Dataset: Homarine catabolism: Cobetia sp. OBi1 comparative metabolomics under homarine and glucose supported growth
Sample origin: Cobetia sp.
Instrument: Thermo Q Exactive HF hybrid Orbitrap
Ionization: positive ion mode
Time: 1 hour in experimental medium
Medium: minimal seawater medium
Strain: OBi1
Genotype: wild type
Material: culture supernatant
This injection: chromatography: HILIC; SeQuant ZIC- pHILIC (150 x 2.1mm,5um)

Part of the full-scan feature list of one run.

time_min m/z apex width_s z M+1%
1.47 297.083 2.1e4 4 - -
1.48 358.130 4.4e4 45 - -
1.48 449.338 3.6e4 38 - -
1.48 223.064 3.2e4 5 - -
1.48 360.146 2.3e4 31 - -
1.50 300.123 4.6e4 4 - -
1.50 283.097 4.6e4 6 - -
1.50 283.166 4.6e4 10 - -
1.50 326.085 3.0e4 7 - -
1.51 364.197 1.8e5 6 1 13
1.51 319.139 1.3e5 8 - -
1.51 473.265 1.2e5 13 1 36
1.51 237.128 1.1e5 6 - -
1.51 227.103 1.0e5 6 - -
1.51 283.133 6.7e4 8 - -
1.51 265.123 6.4e4 7 - -
1.51 314.084 4.5e4 6 - -
1.51 310.144 3.9e4 7 - -
1.51 343.174 3.2e4 18 - -
1.51 350.196 2.7e4 6 - -
1.51 292.100 2.2e4 4 - -
1.53 415.212 1.6e5 15 1 25
1.53 311.124 6.7e4 5 - -
1.53 228.106 4.2e4 8 - -
1.53 338.197 3.5e4 9 - -
1.53 141.030 3.1e4 4 - -
1.53 358.165 2.7e4 5 - -
1.53 308.149 2.4e4 7 - -
1.54 292.223 1.1e5 7 - -
1.54 280.176 8.7e4 9 - -
1.54 322.186 8.7e4 7 - -
1.54 278.118 6.1e4 7 - -
1.54 269.175 6.0e4 13 - -
1.54 284.222 5.6e4 10 - -
1.54 302.233 3.3e4 5 - -
1.54 304.212 2.3e4 5 - -
1.56 239.164 1.3e5 17 - -
1.56 261.123 8.7e4 10 - -
1.56 308.207 7.2e4 14 - -
1.56 324.202 5.1e4 11 - -
1.56 382.280 4.1e4 5 - -
1.56 314.233 4.1e4 15 - -
1.56 312.254 3.5e4 5 - -
1.56 272.222 3.3e4 8 - -
1.56 362.170 2.8e4 5 - -
1.57 358.122 1.2e5 6 - -
1.57 310.223 1.1e5 20 - -
1.57 277.129 7.4e4 6 - -
1.57 294.155 5.7e4 9 - -
1.57 249.206 5.5e4 8 - -
1.57 277.084 5.4e4 6 - -
1.57 294.191 4.8e4 14 - -
1.57 320.186 4.0e4 14 - -
1.57 205.144 3.9e4 6 - -
1.57 338.254 3.7e4 5 - -
1.57 334.165 2.5e4 7 - -
1.59 247.165 2.0e5 13 - -
1.59 293.196 1.6e5 12 - -
1.59 296.207 1.2e5 12 - -
1.59 234.170 8.2e4 10 - -
1.59 267.196 7.6e4 11 - -
1.59 258.207 7.6e4 13 - -
1.59 286.202 7.5e4 14 - -
1.59 116.071 6.6e4 14 - -
1.59 264.145 6.6e4 8 - -
1.59 250.165 6.5e4 14 - -
1.59 253.123 5.5e4 8 - -
1.59 266.160 4.5e4 7 - -
1.59 292.133 4.5e4 7 - -
1.59 338.218 4.0e4 8 - -
1.59 82.053 3.6e4 36 - -
1.59 241.180 3.1e4 5 - -
1.59 246.134 2.8e4 5 - -
1.59 332.207 2.2e4 8 - -
1.61 324.238 1.9e5 13 - -
1.61 195.138 1.9e5 17 - -
1.61 213.149 1.1e5 25 - -
1.61 279.181 1.1e5 11 - -
1.61 209.096 9.6e4 7 - -
1.61 171.138 8.9e4 11 - -
1.61 235.191 4.7e4 9 - -
1.61 185.154 4.5e4 7 - -
1.61 314.212 4.4e4 7 - -
1.61 167.143 2.6e4 6 - -
1.62 253.180 3.9e4 12 - -
1.64 269.154 1.0e5 11 - -
1.64 157.123 9.4e4 10 - -
1.64 225.091 5.1e4 10 - -
1.64 306.170 4.8e4 9 - -
1.64 331.142 3.9e4 5 - -
1.64 219.102 3.8e4 10 - -
1.64 104.037 3.8e4 92 - -
1.65 183.078 1.9e5 8 - -
1.65 308.134 1.7e5 10 - -
1.65 273.089 1.7e5 10 - -
1.65 191.164 1.6e5 10 - -
1.65 98.985 1.3e5 15 - -
1.65 272.143 1.3e5 12 - -
1.65 172.170 1.0e5 11 - -
1.65 199.133 9.1e4 11 - -
1.65 384.296 8.8e4 10 - -
1.65 221.154 7.8e4 11 - -
1.65 330.228 5.2e4 11 - -
1.65 300.181 4.6e4 12 - -
1.65 127.076 4.5e4 10 - -
1.65 205.123 4.4e4 9 - -
1.65 186.186 3.0e4 73 - -
1.67 235.154 1.9e5 11 - -
1.67 202.144 1.8e5 12 - -
1.67 254.175 1.5e5 23 - -
1.67 354.285 9.0e4 9 - -
1.67 223.170 6.7e4 11 - -
1.67 323.207 6.4e4 7 - -
1.67 211.170 5.7e4 13 - -
1.67 267.159 5.4e4 11 - -
1.67 340.233 5.3e4 7 - -
1.67 246.149 4.9e4 8 - -
1.67 157.170 4.6e4 26 - -
1.67 298.202 4.5e4 8 - -
1.67 140.011 4.4e4 10 - -
1.67 332.186 4.2e4 22 - -
1.67 147.117 4.1e4 6 - -
1.67 296.186 4.0e4 10 - -
1.67 326.145 3.3e4 4 - -
1.68 192.139 1.6e5 15 - -
1.68 240.181 1.5e5 13 - -
1.68 266.139 7.9e4 23 - -
1.68 64.017 7.3e4 10 - -
1.68 177.149 6.3e4 6 - -
1.68 105.074 6.0e4 90 - -
1.68 219.138 4.2e4 11 - -
1.70 252.181 1.8e5 10 - -
1.70 249.170 1.7e5 8 - -
1.70 181.123 1.6e5 16 - -
1.70 221.138 1.6e5 8 - -
1.70 342.080 1.6e5 8 - -
1.70 266.197 1.5e5 9 - -
1.70 238.165 1.5e5 9 - -
1.70 450.195 1.3e5 18 - -
1.70 213.112 9.2e4 7 - -
1.70 371.195 8.0e4 8 - -
1.70 260.150 8.0e4 10 - -
1.70 262.144 7.8e4 13 - -
1.70 241.086 6.8e4 6 - -
1.70 294.207 6.1e4 7 - -
1.70 254.139 5.7e4 7 - -
1.70 247.154 5.5e4 8 - -
1.70 151.097 5.3e4 7 - -
1.70 147.102 5.3e4 5 - -
1.70 269.117 5.3e4 9 - -
1.70 77.039 5.2e4 13 - -
1.70 81.071 3.8e4 6 - -
1.71 310.231 2.0e5 8 - -
1.71 295.212 1.5e5 9 - -
1.71 225.149 1.2e5 25 - -
1.71 252.217 1.2e5 7 - -
1.71 230.139 1.1e5 24 - -
1.71 245.096 1.1e5 13 - -
1.71 121.102 1.0e5 36 - -
1.71 273.127 1.0e5 7 - -
1.71 246.128 8.9e4 15 - -
1.71 203.107 8.3e4 8 - -
1.71 345.169 7.4e4 8 - -
1.71 235.170 7.2e4 7 - -
1.71 206.139 7.1e4 5 - -
1.71 280.212 6.7e4 16 - -
1.71 135.081 6.4e4 23 - -
1.71 286.165 6.3e4 14 - -
1.71 155.071 6.0e4 8 - -
1.71 248.165 5.5e4 9 - -
1.71 266.176 5.5e4 11 - -
1.71 250.107 5.3e4 8 - -
1.71 221.175 5.2e4 8 - -
1.71 237.132 5.2e4 7 - -
1.71 195.102 5.0e4 11 - -
1.71 288.217 5.0e4 14 - -
1.71 235.181 4.4e4 6 - -
1.71 294.170 4.4e4 14 - -
1.71 200.179 4.3e4 6 - -
1.73 211.133 1.8e5 12 - -
1.73 256.155 1.5e5 18 - -
1.73 123.081 1.4e5 36 - -
1.73 187.097 1.2e5 8 - -
1.73 95.050 1.2e5 28 - -
1.73 145.123 1.1e5 6 - -
1.73 193.123 1.0e5 15 - -
1.73 111.045 8.9e4 9 - -
1.73 87.045 8.7e4 15 - -
1.73 189.091 8.7e4 9 - -
1.73 229.144 8.6e4 10 - -
1.73 179.107 8.3e4 15 - -
1.73 248.129 7.2e4 16 - -
1.73 233.174 7.2e4 15 - -
1.73 225.112 6.0e4 9 - -
1.73 247.133 5.6e4 14 - -
1.73 283.250 5.2e4 7 - -
1.73 159.031 5.2e4 13 - -
1.73 235.076 4.9e4 6 - -
1.73 362.145 3.8e4 15 - -
1.74 148.097 1.9e5 5 - -
1.74 169.086 1.8e5 11 - -
1.74 284.186 1.5e5 18 - -
1.74 169.123 1.5e5 9 - -
1.74 228.123 1.4e5 7 - -
1.74 257.234 1.4e5 7 - -
1.74 244.191 1.3e5 16 - -
1.74 222.144 1.3e5 7 - -
1.74 274.202 1.3e5 15 - -
1.74 227.128 1.2e5 15 - -
1.74 97.065 1.2e5 14 - -
1.74 105.045 1.1e5 35 - -
1.74 222.149 1.1e5 18 - -
1.74 197.118 1.1e5 17 - -
1.74 234.128 1.1e5 14 - -
1.74 224.128 1.1e5 26 - -
1.74 209.118 1.0e5 18 - -
1.74 242.175 1.0e5 13 - -
1.74 170.027 1.0e5 8 - -
1.74 183.138 9.5e4 13 - -
1.74 281.196 8.9e4 6 - -
1.74 312.238 7.9e4 10 - -
1.74 93.071 7.7e4 9 - -
1.74 294.228 7.2e4 17 - -
1.74 173.165 6.5e4 7 - -
1.74 271.202 6.4e4 5 - -
1.74 238.144 6.3e4 8 - -
1.74 232.134 6.2e4 7 - -
1.74 282.170 6.0e4 14 - -
1.74 135.117 5.9e4 15 - -
1.74 91.042 5.5e4 16 - -
1.74 174.113 5.1e4 8 - -
1.76 123.117 1.5e5 22 - -
1.76 200.092 1.2e5 7 - -
1.76 130.123 1.0e5 13 - -
1.76 113.060 1.0e5 16 - -
1.76 185.115 9.5e4 4 - -
1.76 226.180 9.4e4 18 - -
1.76 215.128 8.2e4 12 - -
1.76 235.112 7.5e4 6 - -
1.76 234.149 7.2e4 9 - -
1.76 191.107 7.1e4 13 - -
1.76 216.139 5.8e4 6 - -
1.76 308.186 5.5e4 18 - -
1.77 115.076 1.6e5 22 - -
1.77 210.186 1.3e5 11 - -
1.77 169.134 1.2e5 12 - -
1.77 245.150 8.6e4 5 - -
1.77 150.128 7.3e4 8 - -
1.77 282.191 7.0e4 12 - -
1.77 478.208 6.9e4 15 - -
1.77 234.113 5.3e4 17 - -
1.77 181.106 5.2e4 5 - -
1.79 212.074 2.1e5 15 - -
1.79 172.147 1.9e5 9 - -
1.79 218.139 1.4e5 10 - -
1.79 240.144 1.3e5 6 - -
1.79 209.100 1.1e5 12 - -
1.79 64.017 1.0e5 5 - -
1.79 288.181 7.8e4 21 - -
1.79 218.118 7.8e4 11 - -
1.79 161.096 7.4e4 11 - -
1.79 166.144 7.4e4 6 - -
1.79 292.191 6.2e4 13 - -
1.79 292.155 6.1e4 5 - -
1.79 280.155 5.3e4 14 - -
1.80 150.092 1.8e5 8 - -
1.80 252.207 1.6e5 10 - -
1.80 216.196 1.5e5 11 - -
1.80 208.134 1.4e5 20 - -
1.80 149.096 1.3e5 12 - -
1.80 178.123 1.2e5 15 - -
1.80 275.143 1.2e5 9 - -
1.80 218.154 1.1e5 16 - -
1.80 111.081 1.0e5 23 - -
1.80 220.134 1.0e5 25 - -
1.80 174.149 8.6e4 14 - -
1.80 136.112 8.5e4 6 - -
1.80 105.070 8.2e4 27 - -
1.80 131.107 8.0e4 9 - -
1.80 223.133 7.1e4 14 - -
1.80 149.133 6.8e4 15 - -
1.80 206.154 6.4e4 14 - -
1.80 177.128 6.3e4 20 - -
1.82 155.107 1.9e5 12 - -
1.82 250.087 1.8e5 7 - -
1.82 107.086 1.6e5 31 - -
1.82 164.107 1.5e5 13 - -
1.82 141.091 1.3e5 22 - -
1.82 124.112 1.2e5 10 - -
1.82 189.103 1.2e5 11 - -
1.82 204.139 1.1e5 14 - -
1.82 72.045 1.1e5 12 - -
1.82 250.144 1.0e5 9 - -
1.82 217.192 1.0e5 9 - -
1.82 229.069 9.9e4 15 - -
1.82 175.076 9.8e4 9 - -
1.82 201.091 9.4e4 8 - -
1.82 226.165 8.5e4 4 - -
1.82 236.128 8.4e4 11 - -
1.82 219.179 8.1e4 9 - -
1.82 240.104 8.1e4 34 - -
1.82 221.075 8.0e4 5 - -
1.82 215.088 7.2e4 10 - -
1.82 194.998 6.3e4 107 - -
1.83 381.348 2.0e5 7 - -
1.83 91.055 1.9e5 42 - -
1.83 91.030 1.7e5 255 - -
1.83 265.165 1.4e5 11 - -
1.83 165.091 1.2e5 24 - -
1.83 260.186 1.1e5 14 - -
1.83 262.165 1.1e5 12 - -
1.83 119.086 1.1e5 14 - -
1.83 227.446 1.1e5 11 - -
1.83 208.097 1.1e5 34 - -
1.83 151.112 8.8e4 24 - -
1.83 383.400 8.0e4 27 - -
1.83 178.099 7.5e4 7 - -
1.83 148.112 7.4e4 37 - -
1.83 73.040 6.0e4 5 - -
1.83 123.989 5.7e4 8 - -
1.83 262.180 5.6e4 13 - -
1.83 204.123 5.6e4 6 - -
1.85 145.134 1.8e5 11 - -
1.85 172.112 1.8e5 9 - -
1.85 179.092 1.7e5 5 - -
1.85 116.071 1.4e5 7 - -
1.85 166.123 1.3e5 15 - -
1.85 178.108 1.2e5 10 - -
1.85 224.149 1.0e5 10 - -
1.85 267.180 1.0e5 13 - -
1.85 207.138 9.5e4 19 - -
1.85 175.133 9.2e4 5 - -
1.85 133.102 8.8e4 16 - -
1.85 377.317 8.7e4 6 - -
1.85 269.259 8.3e4 9 - -
1.85 290.196 8.2e4 27 - -
1.85 243.099 7.3e4 5 - -
1.85 276.217 7.2e4 12 - -
1.85 208.170 6.6e4 22 - -
1.86 230.175 2.1e5 23 - -
1.86 81.045 1.8e5 238 - -
1.86 180.139 1.2e5 18 - -
1.86 135.097 1.2e5 8 - -
1.86 258.170 9.8e4 25 - -
1.86 288.290 8.6e4 24 - -
1.86 172.097 5.5e4 4 - -
1.86 415.212 5.4e4 21 - -
1.88 136.076 1.8e5 10 - -
1.88 134.091 1.7e5 9 - -
1.88 172.040 1.7e5 8 - -
1.88 122.097 1.3e5 12 - -
1.88 244.155 1.3e5 22 - -
1.88 254.118 1.1e5 10 - -
1.88 275.233 9.2e4 6 - -
1.89 103.076 1.6e5 6 - -
1.89 346.175 1.5e5 8 - -
1.89 206.118 1.5e5 12 - -
1.89 123.092 1.3e5 85 - -
1.89 152.128 1.2e5 5 - -
1.89 290.269 1.1e5 31 - -
1.89 238.180 1.1e5 13 - -
1.89 133.084 1.1e5 7 - -
1.89 190.123 1.1e5 14 - -
1.89 371.228 1.0e5 8 - -
1.89 219.057 9.2e4 4 - -
1.89 139.112 8.2e4 16 - -
1.89 88.113 7.9e4 9 - -
1.89 108.081 7.0e4 44 - -
1.89 231.040 6.4e4 24 - -
1.89 184.354 4.5e4 5 - -
1.91 95.086 2.1e5 26 - -
1.91 84.081 1.5e5 16 - -
1.91 156.081 1.2e5 10 - -
1.91 317.128 1.2e5 8 - -
1.91 298.157 9.6e4 9 - -
1.91 291.137 8.9e4 5 - -
1.91 210.134 7.9e4 10 - -
1.91 166.159 6.0e4 5 - -
1.91 301.178 5.5e4 7 - -
1.92 222.113 1.7e5 14 - -
1.92 165.103 1.1e5 19 - -
1.92 347.243 1.1e5 11 - -
1.92 240.160 9.6e4 21 - -
1.92 182.060 9.6e4 12 - -
1.92 131.163 8.8e4 25 - -
1.92 253.165 8.5e4 6 - -
1.92 536.210 8.1e4 5 - -
1.92 215.176 6.7e4 8 - -
1.92 199.097 5.9e4 12 - -
1.92 216.114 5.9e4 31 - -
1.92 135.077 5.4e4 6 - -
1.92 299.162 4.5e4 6 - -
1.94 125.037 1.9e5 5 - -
1.94 228.065 9.3e4 5 - -
1.94 103.095 8.7e4 12 - -
1.94 520.356 8.5e4 13 - -
1.94 121.029 7.6e4 10 - -
1.94 146.118 6.3e4 16 - -
1.95 222.092 9.7e4 13 - -
1.95 220.097 8.4e4 15 - -
